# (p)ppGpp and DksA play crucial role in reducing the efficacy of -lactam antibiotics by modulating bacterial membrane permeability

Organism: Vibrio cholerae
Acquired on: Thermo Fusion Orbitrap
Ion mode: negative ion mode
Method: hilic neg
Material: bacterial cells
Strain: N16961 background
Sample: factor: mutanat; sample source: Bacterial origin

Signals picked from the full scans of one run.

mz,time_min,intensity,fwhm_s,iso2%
134.9444,10.24,5.7e3,32,-
670.8377,10.24,5.2e3,245,-
334.8384,10.27,1.1e4,69,-
384.7839,10.27,6.0e3,159,-
121.0293,10.30,6.1e4,11,-
468.8678,10.30,6.1e3,170,-
127.0011,10.33,4.1e4,18,-
134.0471,10.33,3.5e4,23,-
662.7673,10.33,5.1e3,44,-
466.8703,10.36,9.7e3,140,-
135.0310,10.36,6.5e3,32,-
85.0293,10.42,5.6e3,485,-
426.8518,10.42,5.5e3,34,-
141.0920,10.45,5.5e3,227,-
221.0668,10.48,5.9e3,27,-
180.8400,10.51,8.6e3,112,-
127.0011,10.57,4.1e4,11,-
135.0310,10.57,5.5e3,19,-
392.9378,10.60,1.3e4,511,-
648.7907,10.60,6.2e3,124,-
177.0920,10.60,5.0e3,96,-
452.8365,10.62,9.0e3,147,-
490.9148,10.62,7.9e3,193,-
154.9472,10.62,5.6e3,67,-
298.8806,10.62,5.1e3,35,-
143.9784,10.65,6.2e3,87,-
387.2755,10.65,5.7e3,202,-
336.8938,10.65,5.1e3,34,-
646.7933,10.68,7.5e3,147,-
420.7213,10.68,5.8e3,383,-
325.1845,10.77,2.4e4,310,-
588.7511,10.77,4.9e3,101,-
116.9723,10.80,5.9e4,7,-
296.9013,10.80,1.3e4,644,-
82.0296,10.80,6.3e3,64,-
224.7904,10.80,5.5e3,71,-
134.8945,10.83,3.6e4,73,-
416.8989,10.83,5.0e3,51,-
502.7244,10.83,4.9e3,39,-
120.0565,10.86,5.3e3,137,-
435.2697,10.89,5.2e3,43,-
392.8803,10.92,2.7e4,681,-
116.9723,10.95,6.0e4,9,-
157.0869,10.95,3.6e4,66,-
524.7714,10.95,8.1e3,50,-
326.1879,10.95,7.1e3,172,-
151.0399,10.95,6.7e3,207,-
157.0516,10.95,5.5e3,37,-
135.0310,10.95,5.3e3,18,-
98.9667,10.98,5.3e4,152,-
134.0471,11.01,3.6e4,37,-
450.8386,11.01,1.5e4,452,-
178.9726,11.01,5.1e3,19,-
416.8413,11.04,6.7e3,236,-
144.0664,11.07,5.6e3,151,-
387.2755,11.16,5.3e3,94,-
158.9700,11.22,3.2e4,662,-
326.1108,11.22,6.0e3,142,-
622.7492,11.22,5.9e3,113,-
410.8262,11.22,5.1e3,92,-
572.8605,11.24,8.5e3,250,-
134.0471,11.27,3.4e4,18,-
125.9000,11.27,5.5e3,11,-
336.7782,11.30,5.4e3,89,-
83.0249,11.33,3.7e4,78,-
492.8555,11.33,5.4e3,154,-
89.0242,11.36,5.9e4,99,-
428.7917,11.36,8.7e3,96,-
115.0399,11.39,3.7e4,9,-
228.8481,11.39,9.5e3,280,-
444.8232,11.39,7.9e3,59,-
180.8400,11.39,7.7e3,174,-
311.1689,11.42,3.3e4,360,-
556.8866,11.42,6.2e3,101,-
320.7469,11.42,5.2e3,158,-
136.0515,11.45,7.5e3,395,-
121.0391,11.48,7.3e3,50,-
238.9108,11.48,5.2e3,73,-
172.1059,11.51,5.0e3,122,-
134.0471,11.54,3.8e4,97,-
326.8252,11.54,1.3e4,425,-
272.8381,11.54,6.6e3,88,-
662.7672,11.54,6.2e3,117,-
400.7578,11.57,5.5e3,213,-
157.9941,11.60,5.3e4,336,-
135.0309,11.60,6.0e3,23,-
143.0712,11.66,3.9e4,303,-
180.0877,11.66,6.4e3,83,-
139.0512,11.69,5.7e3,114,-
173.1182,11.81,6.3e3,236,-
116.9723,11.84,5.6e4,7,-
376.9638,11.84,5.2e3,14,-
135.0310,11.90,5.2e3,16,-
115.0399,11.93,4.0e4,37,-
83.0249,11.93,3.4e4,25,-
238.8011,11.93,5.3e3,152,-
162.9398,11.93,5.1e3,12,-
155.0713,11.96,5.9e3,168,-
96.9599,12.02,6.8e3,207,-
532.8419,12.02,5.6e3,71,-
83.0249,12.04,3.6e4,44,-
220.7929,12.07,5.0e3,21,-
116.9723,12.10,5.5e4,26,-
378.8646,12.13,5.0e3,170,-
530.7925,12.16,5.2e3,25,-
110.8991,12.19,4.1e4,9,-
157.0869,12.19,3.6e4,35,-
147.0298,12.19,5.5e3,53,-
624.7463,12.25,6.2e3,113,-
134.8945,12.31,3.1e4,74,-
368.8358,12.31,3.0e4,729,-
213.1496,12.34,6.3e3,67,-
127.0011,12.37,3.5e4,14,-
470.7898,12.37,5.1e3,92,-
408.7710,12.39,6.5e3,218,-
162.9398,12.39,5.3e3,26,-
232.9791,12.42,5.8e3,104,-
98.9667,12.45,5.0e4,46,-
116.9723,12.48,5.6e4,16,-
115.0399,12.51,4.0e4,30,-
134.9444,12.51,6.2e3,119,-
352.8677,12.54,5.1e3,193,-
416.8413,12.54,5.0e3,97,-
127.0011,12.60,3.7e4,25,-
506.8886,12.60,8.0e3,49,-
116.9723,12.66,5.3e4,28,-
294.9032,12.66,5.2e4,727,-
213.1860,12.66,5.0e3,165,-
142.0508,12.69,8.3e3,415,-
348.7863,12.69,5.3e3,61,-
418.7240,12.72,5.3e3,112,-
115.0399,12.78,4.0e4,12,-
338.7754,12.78,5.0e3,156,-
83.0249,12.87,3.3e4,19,-
640.7201,12.87,5.7e3,62,-
516.7010,12.87,5.1e3,27,-
157.0869,12.93,3.8e4,32,-
127.0011,12.98,3.9e4,29,-
291.0275,12.98,7.5e3,48,-
140.0352,12.98,5.9e3,23,-
115.0399,13.01,4.3e4,16,-
490.8574,13.01,1.3e4,601,-
128.9594,13.01,6.0e3,216,-
412.9574,13.07,7.1e3,48,-
161.9445,13.13,5.0e3,35,-
136.9225,13.16,5.7e3,117,-
103.0035,13.16,5.1e3,41,-
83.0249,13.19,4.0e4,23,-
89.0242,13.22,6.0e4,64,-
116.9723,13.28,5.8e4,41,-
143.0712,13.31,4.2e4,71,-
624.7464,13.31,5.1e3,43,-
134.8945,13.34,3.0e4,310,-
129.0556,13.37,4.5e4,181,-
115.0399,13.37,4.2e4,34,-
157.0869,13.37,3.5e4,43,-
215.0328,13.37,5.7e3,266,-
550.7954,13.43,5.0e3,20,-
588.7511,13.49,5.1e3,62,-
134.0358,13.52,6.6e3,236,-
670.8378,13.52,5.1e3,73,-
370.8907,13.55,9.8e3,106,-
446.7634,13.55,5.0e3,37,-
220.9960,13.55,4.9e3,14,-
164.0208,13.67,5.4e3,206,-
97.0406,13.70,1.2e4,131,-
215.0099,13.70,6.8e3,46,-
132.0566,13.70,5.4e3,32,-
98.9667,13.73,5.1e4,78,-
127.0011,13.73,3.8e4,27,-
466.8129,13.73,1.7e4,510,-
232.9756,13.73,5.5e3,193,-
115.0399,13.76,4.1e4,9,-
116.9723,13.79,4.9e4,9,-
129.0556,13.79,4.1e4,57,-
223.0824,13.82,6.2e3,198,-
134.9444,13.82,5.8e3,99,-
221.0667,13.82,5.7e3,122,-
306.8534,13.82,5.4e3,96,-
382.8865,13.82,5.2e3,62,-
566.7696,13.85,5.6e3,212,-
139.0512,13.91,6.0e3,155,-
524.7720,13.91,5.4e3,44,-
150.9479,13.91,5.2e3,233,-
400.7579,13.91,5.1e3,37,-
183.1026,13.93,5.0e3,252,-
127.0011,13.96,3.7e4,9,-
107.0249,13.96,8.1e3,136,-
112.8969,13.96,6.0e3,294,-
166.0509,13.99,6.4e3,42,-
124.0515,14.02,5.8e3,81,-
157.0869,14.05,3.8e4,37,-
662.7671,14.05,6.0e3,108,-
146.0457,14.05,5.0e3,7,-
98.0246,14.08,3.6e4,191,-
143.0712,14.11,4.0e4,28,-
115.0399,14.14,4.3e4,19,-
75.0086,14.14,4.0e4,239,-
314.9803,14.14,1.1e4,347,-
132.9818,14.14,1.1e4,430,-
386.8649,14.14,9.8e3,407,-
110.0358,14.14,7.2e3,34,-
135.0310,14.14,6.5e3,41,-
116.9723,14.17,5.2e4,21,-
123.0198,14.20,6.6e3,51,-
387.2755,14.20,4.9e3,26,-
240.7982,14.26,5.8e3,135,-
134.0471,14.32,3.6e4,30,-
169.0869,14.32,7.5e3,69,-
108.9018,14.35,5.9e4,198,-
115.0399,14.38,4.1e4,35,-
134.9432,14.41,4.6e4,466,-
113.0606,14.41,6.2e3,64,-
102.9566,14.41,5.1e3,143,-
75.0086,14.43,4.1e4,14,-
648.7909,14.43,5.8e3,133,-
434.8647,14.43,5.1e3,9,-
187.0098,14.46,7.0e3,69,-
670.8377,14.46,5.0e3,16,-
116.9723,14.52,5.3e4,9,-
143.0712,14.52,4.1e4,55,-
127.0011,14.55,3.6e4,60,-
72.0089,14.55,5.4e3,44,-
400.7579,14.55,5.3e3,184,-
83.0249,14.58,3.9e4,53,-
378.8856,14.58,5.3e3,141,-
564.7900,14.61,9.3e3,102,-
87.0198,14.61,6.6e3,387,-
172.1059,14.61,5.2e3,94,-
372.8312,14.64,5.8e3,118,-
176.9810,14.67,6.4e3,71,-
129.0192,14.67,6.0e3,53,-
588.8345,14.70,6.9e3,92,-
96.9599,14.70,5.5e3,146,-
180.8399,14.73,5.8e3,16,-
152.0464,14.73,5.6e3,402,-
156.0665,14.73,5.2e3,72,-
116.9723,14.76,5.4e4,41,-
202.9874,14.79,1.3e4,356,-
141.0304,14.79,6.3e3,109,-
482.8442,14.82,9.1e3,296,-
155.0461,14.82,7.0e3,258,-
238.8011,14.82,5.9e3,34,-
225.1861,14.82,5.2e3,183,-
134.0471,14.85,3.2e4,14,-
202.0263,14.85,9.7e3,341,-
115.0399,14.88,4.2e4,9,-
272.9134,14.88,6.7e3,35,-
622.7492,14.88,5.1e3,95,-
141.0920,14.91,5.3e3,119,-
262.8456,14.96,1.2e4,772,-
202.0288,14.96,5.3e3,147,-
134.0471,14.99,3.7e4,21,-
143.0210,14.99,5.3e3,56,-
282.2522,14.99,5.3e3,25,-
136.9414,14.99,5.1e3,51,-
127.0011,15.05,3.3e4,7,-
115.0399,15.08,4.1e4,23,-
123.0279,15.08,6.7e3,232,-
502.7242,15.11,5.1e3,12,-
484.8419,15.14,7.3e3,74,-
93.0092,15.14,6.5e3,119,-
159.9922,15.17,5.6e3,251,-
326.1108,15.17,5.0e3,72,-
234.9759,15.20,1.4e4,706,-
129.0556,15.23,4.3e4,72,-
384.8672,15.23,1.8e4,591,-
184.9943,15.23,5.8e3,199,-
157.0506,15.23,5.2e3,198,-
568.7669,15.26,5.8e3,12,-
129.0304,15.26,5.4e3,226,-
111.0086,15.26,5.3e3,147,-
524.7717,15.29,5.5e3,92,-
135.0310,15.32,5.0e3,16,-
110.0246,15.41,8.3e3,261,-
378.9045,15.41,5.1e3,63,-
83.0249,15.44,3.6e4,41,-
75.0086,15.47,4.7e4,56,-
134.0471,15.47,3.2e4,18,-
117.0555,15.50,1.1e4,554,-
468.8105,15.50,1.1e4,481,-
664.7650,15.50,5.4e3,19,-
492.8553,15.50,5.3e3,18,-
115.0399,15.52,4.3e4,51,-
143.0712,15.55,4.0e4,84,-
312.9327,15.58,7.8e3,161,-
127.0011,15.64,3.8e4,69,-
144.0665,15.64,5.8e3,55,-
135.0308,15.64,5.3e3,16,-
98.9667,15.67,5.4e4,93,-
74.0246,15.70,1.1e4,741,-
120.0565,15.79,5.0e3,25,-
157.0869,15.82,4.1e4,102,-
134.0471,15.82,3.6e4,25,-
180.8400,15.82,6.6e3,119,-
135.0311,15.82,5.5e3,85,-
203.0231,15.85,1.1e4,327,-
532.8420,15.85,6.2e3,40,-
183.1026,15.88,5.7e3,284,-
98.0246,15.96,3.7e4,114,-
530.8499,15.96,5.1e3,37,-
83.0249,15.99,3.5e4,7,-
151.0512,16.05,4.9e3,428,-
98.9667,16.08,4.6e4,42,-
83.0249,16.11,3.2e4,7,-
624.7464,16.11,6.1e3,100,-
362.8201,16.14,9.8e3,440,-
88.0038,16.20,8.9e3,98,-
113.0242,16.23,1.1e4,369,-
116.0351,16.25,1.8e4,416,-
288.8875,16.28,1.1e4,548,-
85.0041,16.34,1.0e4,235,-
116.9723,16.37,4.9e4,21,-
306.8535,16.37,5.6e3,263,-
404.8124,16.37,4.9e3,71,-
272.9697,16.40,6.0e3,105,-
136.0515,16.40,5.4e3,70,-
176.9359,16.40,5.1e3,205,-
306.8353,16.43,5.0e3,30,-
91.0035,16.46,1.3e4,552,-
448.8468,16.49,8.1e3,66,-
83.0249,16.52,3.6e4,24,-
192.9586,16.52,1.4e4,391,-
336.9712,16.52,5.2e3,68,-
98.0246,16.54,4.0e4,31,-
72.9929,16.54,2.0e4,173,-
139.0512,16.54,5.5e3,43,-
134.0471,16.57,3.4e4,42,-
225.1861,16.57,5.1e3,130,-
163.0399,16.60,7.2e3,643,-
83.0249,16.63,3.4e4,35,-
221.1503,16.63,5.0e3,47,-
129.0555,16.66,3.9e4,7,-
378.8646,16.66,5.3e3,113,-
156.0050,16.66,5.2e3,47,-
115.0399,16.72,5.1e4,75,-
116.9723,16.72,4.8e4,16,-
102.0195,16.75,1.2e4,367,-
180.0877,16.78,6.0e3,163,-
522.7794,16.78,5.0e3,103,-
129.0556,16.81,4.4e4,24,-
126.0192,16.81,5.5e3,71,-
127.0011,16.83,3.6e4,49,-
360.8227,16.86,1.2e4,411,-
388.9129,16.89,6.8e3,103,-
112.0038,16.89,6.0e3,114,-
164.0208,16.89,5.1e3,42,-
143.0712,16.92,4.3e4,40,-
254.9680,16.92,1.9e4,752,-
185.0819,16.92,6.9e3,207,-
566.7876,17.01,7.0e3,33,-
98.9667,17.04,4.7e4,19,-
98.0246,17.04,3.9e4,61,-
134.0471,17.07,3.4e4,33,-
116.9723,17.24,5.1e4,17,-
221.0667,17.27,5.0e3,93,-
524.7716,17.29,6.0e3,17,-
330.8798,17.32,5.7e3,99,-
129.0556,17.35,4.4e4,24,-
117.0192,17.38,1.7e4,320,-
212.9893,17.38,9.3e3,143,-
238.8011,17.38,5.2e3,21,-
590.8326,17.38,4.9e3,14,-
78.9588,17.44,6.6e3,23,-
236.9714,17.44,5.6e3,511,-
157.0869,17.47,3.8e4,251,-
116.9723,17.50,5.3e4,14,-
248.8688,17.53,5.0e3,124,-
426.8776,17.56,5.3e3,85,-
394.8784,17.59,9.3e3,62,-
115.0399,17.62,4.2e4,16,-
158.0821,17.62,5.6e3,177,-
524.7718,17.68,6.1e3,21,-
143.9784,17.68,5.5e3,430,-
143.0712,17.71,4.1e4,30,-
103.0399,17.71,9.5e3,12,-
134.9444,17.74,5.2e3,11,-
116.9723,17.77,4.8e4,9,-
127.0011,17.77,3.6e4,28,-
221.1503,17.77,5.8e3,56,-
194.9556,17.77,5.6e3,144,-
111.0450,17.77,5.2e3,194,-
115.0399,17.80,4.5e4,16,-
171.0661,17.80,7.4e3,91,-
221.9706,17.80,5.0e3,37,-
173.5508,17.83,5.8e3,21,-
92.9747,17.83,5.2e3,35,-
171.1026,17.85,4.1e4,462,-
299.0026,17.85,7.3e3,133,-
134.0471,17.91,3.8e4,63,-
143.0712,17.94,3.8e4,16,-
220.1469,17.94,3.2e4,291,-
184.9943,17.94,5.5e3,145,-
662.7673,17.94,5.5e3,149,-
130.0508,17.97,6.4e3,172,-
116.9723,18.06,5.2e4,19,-
83.0249,18.06,3.1e4,32,-
114.0195,18.06,1.7e4,387,-
185.1183,18.06,1.6e4,743,-
115.0399,18.12,4.7e4,19,-
